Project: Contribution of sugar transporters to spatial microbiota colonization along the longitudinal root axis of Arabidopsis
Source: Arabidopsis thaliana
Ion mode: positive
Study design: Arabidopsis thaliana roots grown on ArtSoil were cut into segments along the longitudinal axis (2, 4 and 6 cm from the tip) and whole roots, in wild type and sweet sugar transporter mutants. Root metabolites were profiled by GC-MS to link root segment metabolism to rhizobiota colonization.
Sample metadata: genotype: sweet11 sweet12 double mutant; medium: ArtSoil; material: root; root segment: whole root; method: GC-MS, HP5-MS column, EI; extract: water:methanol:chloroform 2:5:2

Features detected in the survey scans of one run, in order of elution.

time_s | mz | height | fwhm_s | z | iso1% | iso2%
847 | 305.1 | 4.7e3 | 3 | - | - | -
847 | 293.1 | 4.4e3 | 3 | - | - | -
847 | 334.1 | 4.3e3 | 2 | - | - | -
852 | 156.0 | 4.2e3 | 2 | - | - | -
852 | 175.1 | 6.8e3 | 2 | - | - | -
852 | 200.1 | 6.1e3 | 2 | - | - | -
852 | 84.0 | 3.7e3 | 4 | - | - | -
852 | 173.0 | 3.6e3 | 3 | - | - | -
852 | 176.1 | 2.7e3 | 2 | - | - | -
852 | 258.1 | 2.5e3 | 2 | - | - | -
852 | 316.1 | 4.1e3 | 2 | 1 | 27 | -
853 | 254.1 | 3.7e3 | 2 | 1 | 28 | -
856 | 379.1 | 3.5e3 | 2 | 1 | 26 | 14
857 | 204.1 | 1.2e4 | 3 | - | - | -
857 | 72.1 | 7.5e3 | 3 | - | - | -
857 | 132.0 | 5.8e3 | 2 | - | - | -
857 | 228.0 | 3.7e3 | 2 | - | - | -
857 | 186.0 | 3.0e3 | 2 | - | - | -
857 | 89.0 | 1.7e4 | 2 | 1 | 13 | 18
857 | 101.0 | 1.2e4 | 3 | - | - | -
857 | 191.1 | 1.0e4 | 3 | - | - | -
857 | 189.1 | 1.0e4 | 3 | - | - | -
857 | 172.1 | 8.7e3 | 2 | - | - | -
857 | 156.0 | 5.9e3 | 3 | - | - | -
857 | 214.0 | 5.8e3 | 2 | - | - | -
857 | 163.0 | 4.6e3 | 3 | 1 | 19 | -
857 | 261.1 | 4.4e3 | 2 | - | - | -
857 | 332.1 | 4.1e3 | 2 | - | - | -
857 | 102.0 | 3.5e3 | 3 | - | - | -
857 | 135.0 | 3.5e3 | 3 | - | - | -
857 | 233.0 | 3.2e3 | 2 | - | - | -
857 | 99.0 | 3.2e3 | 3 | - | - | -
857 | 206.0 | 2.9e3 | 3 | - | - | -
857 | 422.1 | 2.9e3 | 2 | 1 | 33 | 20
857 | 201.0 | 2.6e3 | 3 | - | - | -
857 | 304.1 | 2.5e3 | 2 | - | - | -
857 | 262.1 | 2.5e3 | 3 | - | - | -
857 | 217.1 | 2.3e4 | 4 | - | - | -
857 | 103.0 | 2.1e4 | 3 | 1 | 15 | -
857 | 117.0 | 2.0e4 | 3 | 1 | 15 | 19
